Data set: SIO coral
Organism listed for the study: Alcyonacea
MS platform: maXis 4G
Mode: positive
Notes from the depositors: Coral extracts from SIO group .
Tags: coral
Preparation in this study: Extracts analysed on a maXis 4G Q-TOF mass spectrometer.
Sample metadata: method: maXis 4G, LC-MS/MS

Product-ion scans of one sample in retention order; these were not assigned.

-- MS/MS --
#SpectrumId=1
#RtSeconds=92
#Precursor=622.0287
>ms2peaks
287.9440: I = 8;
349.9690: I = 11;
351.9623: I = 9;
455.9862: I = 14;
475.9966: I = 20;
477.9942: I = 11;
478.9975: I = 16;
540.0079: I = 14;
558.0229: I = 8;
622.0302: I = 100

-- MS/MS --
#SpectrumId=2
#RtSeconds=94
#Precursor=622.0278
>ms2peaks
289.9363: I = 5;
331.9554: I = 9;
351.9572: I = 6;
393.9689: I = 5;
413.9776: I = 4;
475.9915: I = 5;
477.9864: I = 6;
540.0053: I = 15;
558.0211: I = 6;
622.0267: I = 100

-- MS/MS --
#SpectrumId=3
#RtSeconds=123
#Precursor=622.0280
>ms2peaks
204.9727: I = 8;
248.9197: I = 12;
329.9616: I = 8;
393.9705: I = 21;
396.9721: I = 8;
413.9695: I = 21;
415.9716: I = 9;
540.0056: I = 18;
558.0183: I = 13;
622.0265: I = 100

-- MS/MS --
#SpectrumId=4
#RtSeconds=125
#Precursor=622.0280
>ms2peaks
268.9865: I = 7;
270.9891: I = 7;
287.9458: I = 8;
331.9584: I = 10;
393.9630: I = 11;
475.9915: I = 13;
477.9915: I = 9;
540.0078: I = 21;
558.0135: I = 10;
622.0272: I = 100

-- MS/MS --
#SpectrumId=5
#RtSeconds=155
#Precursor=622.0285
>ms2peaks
186.9793: I = 7;
267.9462: I = 7;
331.9534: I = 9;
393.9719: I = 14;
413.7469: I = 7;
415.9688: I = 10;
457.9777: I = 9;
539.9955: I = 24;
558.0107: I = 11;
622.0289: I = 100

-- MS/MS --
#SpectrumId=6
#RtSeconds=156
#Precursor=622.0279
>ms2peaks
292.9225: I = 12;
331.9521: I = 15;
333.9447: I = 11;
413.9753: I = 11;
415.9743: I = 12;
455.9922: I = 11;
477.9909: I = 12;
540.0032: I = 35;
558.0159: I = 24;
622.0275: I = 100

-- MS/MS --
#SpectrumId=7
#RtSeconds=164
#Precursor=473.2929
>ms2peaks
416.1811: I = 70;
453.3441: I = 100

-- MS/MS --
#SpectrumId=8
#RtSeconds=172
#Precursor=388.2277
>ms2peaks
152.0555: I = 4;
178.1213: I = 6;
185.1295: I = 8;
205.1304: I = 100;
206.1355: I = 13;
223.1379: I = 5;
228.0831: I = 5;
228.1214: I = 5;
324.1677: I = 4;
348.1360: I = 5

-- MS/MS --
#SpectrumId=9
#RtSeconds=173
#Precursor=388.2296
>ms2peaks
178.1188: I = 13;
205.1298: I = 100;
206.1323: I = 15;
223.1419: I = 6;
372.2341: I = 4;
388.2250: I = 6

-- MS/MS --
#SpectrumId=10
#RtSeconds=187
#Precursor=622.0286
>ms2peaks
287.9513: I = 9;
329.9607: I = 9;
336.9537: I = 10;
393.9747: I = 12;
413.9807: I = 8;
476.0007: I = 10;
477.9884: I = 9;
540.0049: I = 8;
558.0191: I = 11;
622.0281: I = 100

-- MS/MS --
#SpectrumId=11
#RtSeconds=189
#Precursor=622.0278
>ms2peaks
288.9232: I = 7;
331.9498: I = 8;
351.9613: I = 8;
455.9833: I = 12;
476.9898: I = 9;
477.9789: I = 11;
478.9842: I = 9;
519.5085: I = 8;
558.0101: I = 10;
622.0262: I = 100

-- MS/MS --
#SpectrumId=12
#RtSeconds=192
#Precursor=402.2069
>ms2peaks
145.1023: I = 8;
173.0296: I = 14;
186.0382: I = 7;
188.0520: I = 100;
189.0581: I = 10;
342.0787: I = 6;
356.1949: I = 6;
373.1205: I = 20;
374.1270: I = 7;
388.2230: I = 7
